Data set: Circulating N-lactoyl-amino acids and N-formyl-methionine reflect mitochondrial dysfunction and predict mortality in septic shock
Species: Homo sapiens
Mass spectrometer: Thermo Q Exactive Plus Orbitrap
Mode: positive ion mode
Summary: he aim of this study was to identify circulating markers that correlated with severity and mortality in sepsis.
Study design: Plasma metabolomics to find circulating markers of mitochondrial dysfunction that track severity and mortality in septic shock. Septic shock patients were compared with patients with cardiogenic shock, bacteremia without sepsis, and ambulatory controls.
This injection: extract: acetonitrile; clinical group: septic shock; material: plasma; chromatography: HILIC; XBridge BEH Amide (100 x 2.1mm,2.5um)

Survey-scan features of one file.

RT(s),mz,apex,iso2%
280,328.139,1.5e5,-
280,820.206,1.3e5,-
280,502.191,1.2e5,-
280,104.091,1.2e5,-
280,767.348,9.6e4,-
280,394.106,9.4e4,-
280,222.183,6.7e4,-
281,203.150,5.2e5,-
281,129.102,4.6e5,-
281,541.629,3.8e5,-
281,418.170,3.7e5,-
281,104.142,2.9e5,-
281,442.197,2.7e5,-
281,106.065,2.6e5,-
281,391.284,1.9e5,-
281,575.140,1.7e5,-
281,310.149,1.7e5,-
281,92.037,7.3e4,-
283,580.144,7.4e5,-
283,156.077,7.3e5,-
283,146.074,5.1e5,-
283,565.171,2.6e5,-
283,211.071,2.0e5,-
283,144.121,1.6e5,-
283,227.103,7.8e4,-
284,98.096,6.7e5,-
284,178.086,5.0e5,-
284,162.112,2.6e5,-
284,548.144,1.1e5,-
284,190.045,1.0e5,-
284,104.035,7.4e4,-
285,147.078,4.8e5,-
285,94.065,4.1e5,-
285,717.254,3.2e5,-
285,626.353,2.8e5,-
285,258.109,2.2e5,-
285,708.134,2.1e5,-
285,432.310,1.9e5,-
285,609.328,1.5e5,-
285,116.107,8.4e4,-
286,648.335,1.1e6,-
286,172.083,5.8e5,-
286,295.186,4.9e5,-
286,170.079,4.6e5,-
286,228.010,4.1e5,-
286,427.023,4.0e5,-
286,226.045,3.7e5,-
286,670.317,3.7e5,-
286,149.094,3.6e5,-
286,183.078,3.1e5,-
286,433.031,2.7e5,-
286,799.109,2.2e5,-
286,243.984,1.4e5,-
286,237.087,1.0e5,-
286,185.004,8.0e4,-
286,176.111,7.0e4,-
287,91.054,1.1e6,-
287,134.118,8.7e5,-
287,95.049,7.8e5,-
287,201.160,5.9e5,-
287,204.063,5.7e5,-
287,118.065,4.4e5,-
287,307.026,3.3e5,-
287,517.132,2.2e5,-
287,159.113,2.0e5,-
287,137.060,1.4e5,-
287,512.175,7.4e4,-
287,157.975,6.3e4,-
288,483.172,1.0e6,-
288,286.128,6.7e5,20
288,527.204,5.9e5,-
288,285.144,5.6e5,-
288,168.063,4.6e5,-
288,348.069,3.4e5,-
288,121.065,2.7e5,-
288,147.079,2.3e5,-
288,197.103,1.9e5,-
288,107.049,1.3e5,-
288,103.054,1.3e5,-
288,257.053,8.3e4,-
288,507.161,7.2e4,-
288,565.261,6.8e4,-
290,196.108,6.0e5,-
290,241.079,5.0e5,-
290,435.252,4.2e5,-
290,160.037,3.4e5,-
290,246.095,2.7e5,-
290,318.191,2.1e5,-
290,407.076,2.0e5,-
290,528.130,1.8e5,-
290,408.073,1.8e5,-
290,349.073,1.7e5,-
290,189.019,1.7e5,-
290,337.176,1.7e5,-
290,90.091,1.7e5,-
290,344.158,1.6e5,-
290,139.052,1.5e5,-
290,221.076,1.5e5,-
290,197.053,1.3e5,-
290,219.098,1.2e5,-
290,134.060,9.3e4,-
290,101.071,8.2e4,-
290,306.030,7.7e4,-
290,339.141,7.6e4,-
290,495.076,6.4e4,-
291,196.023,8.1e5,-
291,391.101,7.7e5,-
291,175.071,5.9e5,-
291,519.147,3.0e5,-
291,390.105,2.1e5,-
292,244.079,7.3e5,-
292,103.087,6.3e5,-
292,169.058,5.1e5,-
292,141.066,3.9e5,-
292,201.984,3.9e5,-
292,129.066,3.5e5,-
292,136.043,3.4e5,-
292,221.124,2.5e5,-
292,188.103,2.4e5,-
292,309.166,2.4e5,-
292,213.084,1.8e5,-
292,294.116,1.7e5,-
292,312.126,1.4e5,-
292,337.109,1.2e5,-
292,191.103,1.2e5,-
292,98.071,1.2e5,-
292,205.057,1.1e5,-
292,406.079,8.9e4,-
292,222.097,7.7e4,-
292,307.186,7.2e4,-
292,501.198,6.8e4,-
292,291.120,6.6e4,-
292,167.037,6.6e4,-
293,184.058,1.2e6,-
293,243.101,1.1e6,-
293,218.150,5.2e5,-
293,222.079,5.0e5,-
293,420.015,4.3e5,-
293,74.024,4.2e5,-
293,521.163,3.9e5,-
293,190.107,3.5e5,-
293,315.127,3.2e5,-
293,98.035,3.0e5,-
293,140.071,2.6e5,-
293,310.150,2.4e5,-
293,115.061,2.4e5,-
293,319.107,2.3e5,-
293,307.096,2.1e5,-
293,172.097,1.8e5,-
293,163.978,1.7e5,-
293,217.118,1.7e5,-
293,331.079,1.7e5,-
293,244.061,1.0e5,-
293,260.054,9.9e4,-
293,159.064,9.5e4,-
293,175.119,8.7e4,-
293,118.095,7.6e4,-
293,195.121,7.1e4,-
293,268.075,6.8e4,-
293,73.078,6.6e4,-
293,187.108,6.4e4,-
293,337.142,6.3e4,-
294,523.048,1.1e6,17
294,398.033,1.0e6,13
294,196.072,9.1e5,-
294,773.077,7.8e5,-
294,104.082,5.3e5,-
294,108.011,5.1e5,-
294,130.050,4.2e5,-
294,493.130,3.9e5,-
294,137.027,3.2e5,-
294,795.059,2.8e5,-
294,120.102,2.3e5,-
294,648.062,2.0e5,-
294,359.124,2.0e5,-
294,775.074,2.0e5,-
294,488.158,1.9e5,-
294,137.046,1.5e5,-
294,121.040,1.5e5,-
294,618.144,1.4e5,-
294,817.041,1.3e5,-
294,176.092,1.1e5,-
294,99.067,1.1e5,-
294,200.032,1.0e5,-
294,218.054,9.8e4,-
294,209.053,9.0e4,-
294,471.531,8.8e4,-
294,692.026,8.1e4,-
294,188.092,7.4e4,-
294,103.050,7.4e4,-
294,275.081,6.9e4,-
295,251.037,1.2e6,-
295,219.026,9.1e5,-
295,167.049,4.5e5,-
295,158.081,4.1e5,-
295,198.074,3.7e5,-
295,273.018,3.6e5,-
295,233.063,3.3e5,-
295,127.021,3.3e5,-
295,159.009,3.0e5,-
